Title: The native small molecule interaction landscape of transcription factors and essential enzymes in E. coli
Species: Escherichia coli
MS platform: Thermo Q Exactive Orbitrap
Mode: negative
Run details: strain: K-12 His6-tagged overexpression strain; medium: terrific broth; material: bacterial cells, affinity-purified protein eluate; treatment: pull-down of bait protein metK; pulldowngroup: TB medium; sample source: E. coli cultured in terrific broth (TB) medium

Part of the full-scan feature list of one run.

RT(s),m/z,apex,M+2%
488,191.092,8.6e4,-
488,551.467,7.4e4,-
488,170.118,4.6e4,-
488,227.055,4.3e4,-
489,141.091,6.5e4,-
491,235.170,1.1e5,-
491,220.146,6.9e4,-
491,275.204,6.4e4,-
491,136.039,4.5e4,-
491,231.123,4.4e4,-
491,167.033,4.2e4,-
492,361.186,5.2e4,-
492,189.076,4.9e4,-
492,158.045,4.7e4,-
493,261.098,5.5e4,-
493,232.924,5.5e4,-
493,158.081,4.5e4,-
493,341.124,4.4e4,-
494,373.045,8.6e4,-
494,151.987,4.3e4,-
496,341.251,7.0e4,-
496,401.218,6.4e4,-
496,257.066,4.9e4,-
498,397.187,5.9e4,-
498,353.160,5.4e4,-
499,332.287,9.6e4,-
499,195.102,9.5e4,-
499,315.181,6.5e4,-
499,525.218,5.7e4,-
499,339.290,5.1e4,-
500,523.473,1.1e5,-
500,243.160,7.7e4,-
500,191.107,6.4e4,-
500,450.223,6.2e4,-
500,431.228,6.1e4,-
500,243.051,6.0e4,-
500,445.260,5.8e4,-
500,471.260,5.5e4,-
500,299.258,5.4e4,-
500,125.096,5.2e4,-
500,327.108,5.0e4,-
500,295.155,4.8e4,-
501,285.171,5.7e4,-
504,535.472,7.2e4,-
504,283.082,6.2e4,-
505,125.899,8.2e4,-
505,289.220,8.1e4,-
505,341.288,7.7e4,-
505,369.191,7.1e4,-
505,237.113,6.6e4,-
505,179.070,6.1e4,-
505,415.197,6.0e4,-
505,305.124,5.5e4,-
506,355.340,9.9e4,-
506,346.286,6.6e4,-
507,1087.669,8.3e4,-
508,823.512,1.2e5,-
509,173.956,9.1e4,-
509,339.145,8.7e4,-
509,151.075,8.1e4,-
509,198.113,8.0e4,-
509,172.097,7.4e4,-
511,661.417,1.2e5,-
511,343.303,1.2e5,-
511,403.234,8.9e4,-
511,593.514,8.3e4,-
511,359.207,7.2e4,-
513,178.843,1.1e5,-
513,180.841,1.0e5,-
514,247.009,7.9e4,-
515,477.289,9.8e4,-
516,229.144,1.1e5,-
516,413.181,6.2e4,-
519,374.272,1.1e5,-
519,392.236,1.1e5,-
519,281.103,1.0e5,-
519,359.298,9.5e4,-
519,648.418,8.7e4,-
519,450.222,7.8e4,-
519,247.118,7.2e4,-
520,369.155,9.7e4,-
521,470.260,1.3e5,-
521,421.281,1.2e5,-
521,172.097,1.1e5,-
521,311.113,1.0e5,-
521,153.018,9.7e4,-
521,371.207,9.5e4,-
521,795.569,9.3e4,-
521,688.490,8.0e4,-
522,401.291,1.2e5,-
522,155.001,1.2e5,-
522,401.254,1.1e5,-
522,341.124,1.1e5,-
522,170.995,1.0e5,-
522,429.212,9.5e4,-
522,325.165,9.5e4,-
522,413.218,8.4e4,-
522,200.056,8.3e4,-
523,357.319,1.2e5,-
523,358.277,9.9e4,-
523,216.087,8.9e4,-
525,139.039,1.0e5,-
525,333.273,1.0e5,-
525,355.140,1.0e5,-
525,461.258,9.6e4,-
525,151.987,9.4e4,-
525,168.019,9.3e4,-
525,199.133,9.3e4,-
525,227.055,8.9e4,-
526,556.303,1.1e5,-
526,325.129,1.0e5,-
526,303.236,1.0e5,-
526,246.106,9.5e4,-
526,315.181,9.4e4,-
527,361.186,9.1e4,-
529,274.137,1.0e5,-
532,165.018,1.3e5,-
532,185.100,1.1e5,-
532,203.055,1.1e5,-
532,198.113,1.0e5,-
532,210.076,9.9e4,-
532,383.280,8.6e4,-
532,191.107,7.7e4,-
533,174.076,9.1e4,-
534,339.290,1.1e5,-
534,433.298,1.1e5,-
534,178.993,9.5e4,-
534,189.076,9.5e4,-
534,247.118,8.7e4,-
536,199.133,1.1e5,-
536,227.165,8.9e4,-
537,283.191,1.1e5,-
537,261.134,1.0e5,-
539,503.226,1.3e5,-
539,226.071,9.6e4,-
541,171.084,1.2e5,-
541,529.267,1.1e5,-
541,243.051,1.0e5,-
541,417.249,1.0e5,-
541,688.489,1.0e5,-
541,502.231,9.9e4,-
541,619.299,8.6e4,-
542,170.045,1.1e5,-
542,387.166,1.1e5,-
542,274.137,1.0e5,-
542,216.087,1.0e5,-
542,174.076,9.6e4,-
544,528.247,1.2e5,-
544,138.018,1.2e5,-
544,135.893,1.1e5,-
544,305.124,7.9e4,-
545,152.985,1.2e5,-
547,718.573,8.5e4,-
548,180.066,1.1e5,-
548,139.937,9.2e4,-
549,199.133,9.2e4,-
550,795.569,1.3e5,-
550,281.248,1.2e5,-
550,153.018,1.1e5,-
550,229.144,1.1e5,-
550,279.163,8.9e4,-
552,138.055,9.5e4,-
554,299.026,1.1e5,-
555,244.985,1.2e5,-
555,226.071,1.0e5,-
555,281.103,9.3e4,-
555,161.044,8.8e4,-
555,619.298,8.3e4,-
556,246.106,1.2e5,-
557,587.254,1.2e5,-
557,641.572,1.1e5,-
557,117.018,1.0e5,-
557,118.013,1.0e5,-
557,247.118,9.8e4,-
557,415.233,9.0e4,-
558,143.047,1.1e5,-
558,216.095,1.1e5,-
558,163.075,1.0e5,-
558,257.066,9.9e4,-
558,154.050,9.3e4,-
558,181.086,8.6e4,-
558,399.165,8.4e4,-
559,195.102,1.1e5,-
559,244.118,1.1e5,-
561,283.137,9.7e4,-
561,189.076,8.4e4,-
562,153.018,1.2e5,-
562,417.213,8.5e4,-
563,487.210,1.2e5,-
564,165.054,1.2e5,-
564,123.080,1.1e5,-
564,514.304,1.1e5,-
564,491.322,9.1e4,-
565,299.186,1.2e5,-
565,301.093,1.2e5,-
565,355.139,1.1e5,-
565,201.039,1.1e5,-
565,521.314,9.6e4,-
567,229.144,1.1e5,-
571,533.332,1.2e5,-
571,199.133,1.0e5,-
571,151.075,9.6e4,-
571,675.326,9.6e4,-
571,325.165,8.8e4,-
573,325.129,1.2e5,-
573,196.024,1.2e5,-
573,227.055,1.1e5,-
574,195.065,8.1e4,-
576,279.163,1.0e5,-
576,369.155,9.9e4,-
576,477.342,9.9e4,-
577,329.142,9.7e4,-
578,339.290,1.2e5,-
578,146.023,1.2e5,-
578,203.092,1.1e5,-
578,431.191,1.1e5,-
578,275.150,1.1e5,-
578,429.212,1.0e5,-
579,207.138,1.3e5,-
579,282.146,9.8e4,-
583,220.082,9.2e4,-
584,521.314,1.2e5,-
584,367.358,1.1e5,-
584,163.075,1.1e5,-
584,179.070,1.0e5,-
584,467.317,9.2e4,-
584,597.258,9.1e4,-
585,227.165,1.2e5,-
587,359.134,1.0e5,-
588,529.287,1.1e5,-
588,179.045,9.1e4,-
589,299.026,1.2e5,-
589,347.262,1.1e5,-
589,247.118,9.8e4,-
589,118.013,9.8e4,-
589,152.967,9.1e4,-
589,130.930,8.3e4,-
591,385.150,1.2e5,-
591,755.546,1.2e5,-
591,339.144,8.5e4,-
